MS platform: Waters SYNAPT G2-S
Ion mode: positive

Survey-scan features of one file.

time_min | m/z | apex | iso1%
15.80 | 301.669 | 3.9e2 | 29
15.80 | 447.239 | 3.3e2 | -
15.80 | 343.214 | 2.3e2 | -
15.80 | 353.234 | 2.1e2 | -
15.80 | 364.725 | 2.0e2 | -
15.81 | 373.729 | 3.0e2 | -
15.81 | 205.661 | 2.7e2 | -
15.81 | 343.219 | 3.6e2 | -
15.82 | 432.186 | 2.2e2 | -
15.82 | 559.292 | 2.2e2 | -
15.83 | 365.219 | 2.5e2 | -
15.83 | 365.719 | 2.0e2 | -
15.83 | 548.231 | 3.9e2 | -
15.83 | 171.146 | 3.6e2 | -
15.83 | 447.262 | 2.3e2 | -
15.83 | 313.120 | 2.2e2 | -
15.83 | 343.717 | 2.1e2 | -
15.83 | 291.134 | 3.9e2 | -
15.83 | 514.303 | 3.4e2 | -
15.83 | 386.740 | 2.2e2 | -
15.83 | 236.195 | 3.2e2 | -
15.84 | 330.200 | 2.1e2 | -
15.84 | 229.046 | 2.1e2 | -
15.85 | 364.729 | 3.4e2 | -
15.85 | 447.259 | 3.1e2 | -
15.85 | 365.223 | 3.0e2 | -
15.85 | 170.126 | 3.2e2 | -
15.85 | 448.248 | 2.2e2 | -
15.85 | 565.284 | 2.0e2 | -
15.86 | 486.291 | 2.3e2 | -
15.86 | 205.660 | 2.2e2 | -
15.90 | 343.218 | 3.0e2 | -
15.90 | 302.186 | 2.1e2 | -
15.91 | 353.236 | 3.4e2 | -
15.91 | 403.225 | 2.8e2 | -
15.91 | 447.257 | 2.7e2 | -
15.91 | 279.164 | 2.4e2 | -
15.91 | 301.670 | 3.6e2 | -
15.91 | 308.228 | 2.1e2 | -
15.91 | 589.256 | 2.1e2 | -
